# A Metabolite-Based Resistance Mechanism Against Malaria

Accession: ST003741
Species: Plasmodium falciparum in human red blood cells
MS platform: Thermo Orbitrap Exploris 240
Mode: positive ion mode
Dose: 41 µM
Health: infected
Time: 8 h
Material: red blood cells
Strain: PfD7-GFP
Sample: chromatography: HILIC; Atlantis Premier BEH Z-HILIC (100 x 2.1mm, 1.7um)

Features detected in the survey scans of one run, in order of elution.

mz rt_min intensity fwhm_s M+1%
169.0581 10.03 2.5e6 7 6
148.0795 10.03 1.5e6 7 2
185.0320 10.03 1.4e6 7 6
74.0963 10.11 9.2e6 14 -
74.0963 10.14 9.0e6 4 -
133.0605 10.16 2.2e6 3 -
239.1057 10.16 9.7e5 14 -
111.0915 10.16 7.7e5 28 -
177.0243 10.22 7.0e5 10 5
133.0605 10.25 5.1e6 7 4
198.1234 10.25 3.3e6 10 -
258.1097 10.26 7.7e6 7 8
280.0916 10.26 1.6e6 7 8
296.0655 10.26 1.3e6 6 8
106.0497 10.30 8.3e5 8 3
74.0963 10.36 8.7e6 7 -
74.0963 10.42 8.8e6 6 -
74.0962 10.62 8.6e6 4 -
111.0914 10.65 7.7e5 45 -
74.0962 10.69 8.3e6 5 0
74.0963 10.74 8.7e6 4 -
74.0963 10.82 8.4e6 7 -
148.0601 10.88 6.6e5 3 -
348.0698 10.88 5.7e5 16 12
74.0963 10.89 7.9e6 4 -
74.0963 10.93 8.3e6 14 -
203.1499 10.93 6.7e5 6 8
198.1233 10.97 1.3e6 11 10
130.0496 10.99 1.4e6 5 5
148.0602 11.00 1.9e7 7 0
149.0634 11.00 1.0e6 7 18
153.0769 11.00 8.2e5 7 -
417.1973 11.02 1.7e6 7 17
375.2232 11.07 1.6e6 8 16
74.0963 11.19 7.4e6 6 -
74.0962 11.23 7.8e6 5 -
347.0934 11.29 1.8e6 7 10
308.0905 11.34 5.0e6 8 10
330.0724 11.36 8.7e5 8 11
74.0963 11.40 7.6e6 7 -
111.0915 11.40 5.8e5 20 -
74.0963 11.60 7.6e6 6 -
74.0963 11.66 7.9e6 20 -
206.1516 11.70 2.4e6 12 -
185.1281 11.70 6.0e5 9 25
369.2490 11.73 2.9e6 17 18
111.0914 11.74 6.0e5 17 -
206.6532 11.74 5.6e5 23 14
357.2489 11.83 1.5e7 13 18
179.1281 11.83 3.7e6 14 20
137.0455 11.83 7.4e5 15 6
349.0537 11.85 1.1e7 14 11
74.0963 11.85 7.0e6 6 -
697.1000 11.86 1.3e6 10 23
371.0356 11.88 1.6e6 15 11
74.0963 11.97 4.4e7 4 1
115.1227 11.97 1.5e6 4 5
113.1071 11.97 1.1e6 8 5
139.1227 11.97 1.0e6 4 -
184.1804 11.97 7.7e5 4 11
72.0806 11.97 6.0e5 20 -
102.1275 11.97 5.8e5 8 -
74.0962 11.99 1.2e7 7 5
146.1649 12.02 1.5e6 5 -
74.0962 12.06 1.0e7 23 -
156.0764 12.11 1.4e7 10 7
146.1649 12.11 3.0e6 13 -
162.0965 12.13 4.3e6 18 -
111.0914 12.19 8.1e5 195 -
189.1594 12.22 3.4e7 8 0
190.1627 12.22 3.3e6 8 4
73.7910 12.25 5.8e5 5 -
123.0550 12.31 5.5e6 7 -
686.0969 12.31 8.6e5 14 23
664.1150 12.33 2.9e7 7 24
225.1263 12.33 7.5e5 7 7
184.0729 12.33 6.5e5 6 -
123.0550 12.34 7.2e6 13 6
586.3365 12.34 1.0e6 15 63
74.0962 12.36 8.9e6 4 -
484.2756 12.39 2.1e6 11 22
242.6415 12.42 4.2e6 10 23
74.0963 12.43 9.9e6 7 -
246.1807 12.45 2.9e6 10 12
146.1649 12.45 2.8e6 13 -
74.0963 12.59 1.0e7 11 -
123.0550 12.59 3.4e6 12 -
74.0963 12.64 1.0e7 6 -
146.1649 12.67 2.8e6 7 -
146.1649 12.73 2.8e6 4 -
188.1754 12.78 1.0e6 8 10
146.1649 12.81 3.1e6 6 8
74.0962 12.82 1.0e7 11 -
399.1437 12.96 1.2e6 7 14
123.0550 12.99 9.3e5 42 -
473.1188 13.02 6.0e6 7 15
176.1219 13.08 5.0e6 7 3
175.1186 13.10 7.6e7 6 6
181.1387 13.10 6.6e6 7 -
176.1156 13.10 1.0e6 7 7
349.2300 13.11 9.3e5 7 12
74.0963 13.18 1.0e7 5 -
74.0963 13.22 9.3e6 6 -
74.0963 13.25 9.7e6 11 -
431.0720 13.27 6.4e5 7 13
336.0472 13.28 2.5e6 22 12
147.1125 13.35 2.6e6 5 -
84.0805 13.41 5.9e5 8 6
147.1125 13.42 6.6e6 6 6
153.1326 13.42 1.9e6 6 -
130.0859 13.42 6.9e5 7 8
74.0962 13.58 9.0e6 6 -
489.1136 13.61 8.3e5 7 15
337.1710 13.64 6.6e5 12 12
74.0962 13.67 9.1e6 6 -
133.0968 13.68 4.3e6 5 -
184.0729 13.71 6.0e6 27 -
116.0703 13.71 2.0e6 4 -
351.2052 13.71 9.6e5 6 14
146.1648 13.73 5.7e6 3 -
133.0969 13.76 1.9e7 5 5
116.0703 13.76 4.7e6 6 5
115.0863 13.76 2.1e6 5 6
70.0650 13.76 9.1e5 7 -
146.1649 13.78 1.6e7 5 0
147.1682 13.78 1.2e6 6 -
184.0729 13.84 5.6e6 7 6
74.0963 13.95 8.4e6 6 -
447.0666 14.02 9.6e5 7 13
146.1648 14.06 1.1e6 45 -
74.0962 14.10 9.7e6 11 -
74.0962 14.13 7.9e6 6 -
74.0962 14.39 8.4e6 4 -
665.0989 14.42 2.2e6 10 24
309.1649 14.52 1.0e6 10 14
72.0806 14.59 4.2e6 7 4
89.1070 14.59 2.4e6 7 5
74.0962 14.62 7.3e6 6 -
431.1014 14.79 6.0e5 7 -
427.0943 14.81 1.2e6 6 13
74.0962 14.87 7.8e6 18 -
74.0962 15.21 6.4e6 7 -
799.1575 15.24 5.8e5 7 -
584.0875 15.31 6.8e5 9 17
74.0962 15.35 6.1e6 13 -
759.4510 15.68 5.6e5 12 -
74.0962 15.70 5.1e6 56 -
68.1291 15.77 9.3e5 4 -
891.7636 15.79 5.6e5 8 -
841.1664 15.81 5.2e6 87 87
841.5554 15.81 4.0e6 62 14
796.9477 15.81 3.8e6 127 -
841.6667 15.81 1.6e6 52 -
799.2641 15.81 1.1e6 7 -
252.1626 15.81 1.0e6 6 18
890.3513 15.81 7.1e5 6 -
613.1580 15.82 2.8e7 9 22
890.8817 15.82 5.0e6 61 -
797.1583 15.82 4.6e6 85 -
890.5286 15.82 3.4e6 61 -
841.0553 15.82 2.3e6 65 -
68.1291 15.82 1.2e6 6 -
635.1399 15.82 1.0e6 15 28
721.2870 15.82 6.9e5 9 -
893.2936 15.82 6.8e5 9 -
890.7640 15.84 8.0e6 55 -
841.2220 15.84 7.1e6 125 7
841.3886 15.84 6.9e6 119 -
890.7052 15.84 6.1e6 61 -
890.8228 15.84 5.3e6 61 -
890.9407 15.84 3.9e6 60 -
890.9996 15.84 3.6e6 12 -
841.6111 15.84 3.1e6 68 -
891.1174 15.84 1.6e6 41 -
890.4105 15.84 1.4e6 14 24
843.6104 15.84 1.1e6 32 -
757.5513 15.84 9.5e5 19 -
891.2945 15.84 6.5e5 4 -
797.8418 15.84 5.9e5 5 73
838.7748 15.84 5.7e5 8 -
890.6463 15.85 5.1e6 75 -
890.4695 15.85 1.9e6 27 21
843.6665 15.85 9.5e5 24 -
759.5013 15.85 7.2e5 7 -
842.3322 15.85 5.6e5 24 -
843.8339 15.87 8.7e5 6 -
340.0802 15.87 7.3e5 8 -
846.7188 15.87 7.1e5 6 -
893.1758 15.87 7.1e5 11 -
893.2341 15.87 6.9e5 7 -
841.4442 15.88 5.8e6 80 9
890.5874 15.88 3.9e6 70 -
796.8424 15.88 1.7e6 59 -
757.4511 15.88 1.6e6 56 -
757.1004 15.88 1.5e6 10 -
799.2108 15.88 1.1e6 15 -
797.4752 15.88 1.1e6 4 -
759.3509 15.88 8.7e5 7 -
799.5273 15.88 8.5e5 5 -
889.7623 15.88 6.2e5 30 -
841.3331 15.90 6.9e6 85 -
757.3510 15.90 2.2e6 47 -
757.3009 15.90 2.2e6 36 -
799.4217 15.90 9.7e5 35 -
799.1580 15.90 7.1e5 22 -
888.4085 15.90 5.7e5 10 -
843.7221 15.91 1.0e6 21 -
757.0506 15.91 7.2e5 34 -
757.0004 15.91 6.2e5 12 -
844.3277 15.91 5.9e5 11 -
841.2775 15.93 6.5e6 121 -
841.7225 15.93 1.0e6 21 -
840.4432 15.93 7.6e5 24 66
797.0004 15.96 4.7e6 68 -
796.8952 15.96 2.5e6 73 20
757.2007 15.96 2.3e6 18 -
757.2509 15.96 2.2e6 68 -
721.1917 15.96 7.4e5 31 -
721.2393 15.96 6.4e5 7 -
796.7369 15.96 6.3e5 9 42
797.1057 15.97 5.7e6 69 -
797.0530 15.97 5.0e6 83 -
797.3691 15.97 2.0e6 63 -
797.5269 15.97 6.8e5 19 -
799.4742 16.01 9.7e5 13 -
796.1043 16.01 7.0e5 11 -
891.0583 16.02 1.7e6 119 -
759.3007 16.05 6.3e5 17 -
841.1108 16.07 3.4e6 114 12
759.4512 16.07 9.1e5 13 -
891.2350 16.07 7.0e5 33 -
840.3876 16.08 8.6e5 44 -
843.5545 16.08 8.2e5 53 -
356.0750 16.11 1.3e6 8 12
843.6661 16.16 1.0e6 21 -
799.0518 16.16 6.8e5 5 -
797.2110 16.17 3.9e6 69 -
840.3316 16.17 6.4e5 8 -
796.7896 16.19 8.9e5 26 -
797.4217 16.20 1.4e6 50 -
799.3160 16.20 1.0e6 7 29
840.5546 16.22 7.6e5 18 -
796.3149 16.22 5.6e5 15 -
759.4009 16.25 7.8e5 11 -
840.2767 16.25 6.6e5 6 -
721.1440 16.27 6.7e5 7 -
796.1572 16.28 5.7e5 12 -
796.2628 16.30 5.7e5 50 -
799.1053 16.31 6.7e5 6 -
797.3164 16.33 2.8e6 57 -
799.3690 16.36 9.2e5 6 -
797.2637 16.41 3.2e6 78 -
799.2632 16.42 9.1e5 36 -
844.4953 16.42 6.1e5 6 -
796.4205 16.42 5.6e5 18 -
840.4979 16.47 7.5e5 8 -
757.1507 16.51 1.9e6 5 10
757.4010 16.51 1.9e6 11 -
841.7780 16.51 8.0e5 43 -
838.8860 16.51 7.1e5 5 -
757.5011 16.53 1.5e6 9 -
891.1764 16.57 8.0e5 23 -
842.7763 16.65 9.5e5 19 -
798.0516 16.65 8.4e5 8 -
842.3871 16.68 1.1e6 11 126
758.4994 16.68 5.8e5 13 -
892.0563 16.70 1.4e6 16 -
758.3495 16.70 8.3e5 7 -
758.3997 16.70 8.1e5 11 -
757.0503 16.70 7.4e5 6 -
759.6006 16.70 7.0e5 11 39
842.8869 16.70 5.9e5 10 -
842.5539 16.71 1.9e6 11 -
152.0357 16.71 1.7e6 9 -
798.3675 16.71 1.3e6 19 -
891.9383 16.71 9.6e5 17 -
843.8323 16.71 8.8e5 9 72
799.5264 16.71 7.3e5 30 81
155.0298 16.71 6.8e5 8 -
758.2994 16.71 5.6e5 15 -
151.0349 16.73 1.4e7 9 5
265.0151 16.73 2.5e6 8 20
110.0084 16.73 1.8e6 9 11
169.0454 16.73 1.6e6 9 15
892.1743 16.73 1.2e6 8 -
798.2620 16.73 1.2e6 20 -
892.2330 16.73 1.1e6 14 -
798.4203 16.73 7.8e5 18 -
894.5254 16.73 7.7e5 7 -
842.9431 16.73 7.7e5 4 -
800.6828 16.73 6.4e5 9 -
223.9885 16.73 6.2e5 7 -
892.3510 16.73 6.1e5 15 -
844.9962 16.73 5.9e5 10 58
128.0190 16.73 5.7e5 9 -
892.1152 16.74 1.4e6 15 -
891.8799 16.74 9.8e5 15 -
798.1566 16.74 8.9e5 19 -
892.2921 16.74 8.7e5 9 74
758.4501 16.74 6.1e5 6 -
850.3338 16.74 5.7e5 12 -
842.4423 16.76 1.7e6 18 -
842.4982 16.76 1.6e6 19 -
843.7758 16.76 7.7e5 16 56
891.8208 16.76 7.3e5 19 -
893.4085 16.76 6.7e5 6 43
843.9969 16.77 7.1e5 7 -
893.3508 16.77 6.0e5 10 -
798.2097 16.79 1.3e6 9 -
842.6093 16.79 1.2e6 19 -
798.1039 16.79 8.6e5 15 -
842.3312 16.79 8.1e5 19 198
892.4097 16.79 5.6e5 17 -
843.6656 16.81 1.2e6 14 -
798.3146 16.81 1.2e6 19 -
843.8868 16.81 9.2e5 9 -
798.4727 16.81 8.6e5 10 -
277.1577 16.81 8.6e5 8 -
799.5783 16.81 7.7e5 5 -
759.6503 16.81 7.3e5 18 -
891.9975 16.82 1.3e6 14 -
842.8318 16.84 7.1e5 16 -
842.2762 16.87 6.2e5 21 -
797.5268 16.88 7.0e5 10 -
840.5542 16.98 7.2e5 19 -
757.5512 16.98 7.1e5 6 -
797.3689 17.07 1.5e6 35 -
796.7896 17.11 8.2e5 18 -
721.2867 17.15 6.0e5 15 -
843.4990 17.19 6.6e5 13 -
841.7778 17.21 5.9e5 15 -
759.4509 17.27 6.4e5 24 34
757.0503 17.31 6.8e5 12 -
74.0962 17.36 7.5e6 36 -
74.0963 17.48 1.6e7 6 -
74.0963 17.51 1.6e7 4 -
74.0963 17.53 1.7e7 4 0
74.0963 17.56 1.8e7 3 0
111.0914 17.57 1.0e6 25 -
74.0963 17.59 1.8e7 4 0
75.0996 17.59 8.1e5 28 -
74.0963 17.65 1.7e7 5 -
74.0963 17.68 1.7e7 4 -
74.0963 17.71 1.6e7 5 -
74.0963 17.74 1.6e7 7 -
111.0915 17.77 8.7e5 4 -
74.0963 17.79 1.6e7 5 0
74.0963 17.85 1.4e7 5 0
75.0995 17.85 7.3e5 6 -
74.0962 17.88 1.5e7 6 0
74.0963 17.96 1.7e7 4 -
111.0914 18.01 8.7e5 40 -
74.0962 18.02 1.7e7 5 -
74.0963 18.14 1.3e7 6 -
74.0963 18.22 9.2e6 4 -
74.0962 18.34 1.1e7 6 -
74.0963 18.51 1.1e7 12 -
74.0962 18.59 1.1e7 17 -
74.0962 18.65 1.0e7 6 -
74.0962 18.85 7.9e6 3 -
74.0962 18.88 8.0e6 6 -
74.0962 18.99 6.9e6 18 -
74.0962 19.30 6.3e6 4 0
74.0962 19.36 5.9e6 12 0
74.0962 19.52 5.6e6 4 -
74.0962 19.56 8.1e6 6 -
74.0962 19.64 7.8e6 6 -
74.0963 19.71 7.2e6 4 -
74.0962 19.75 7.5e6 6 -
74.0963 19.82 6.5e6 4 -
74.0962 19.85 6.3e6 6 -
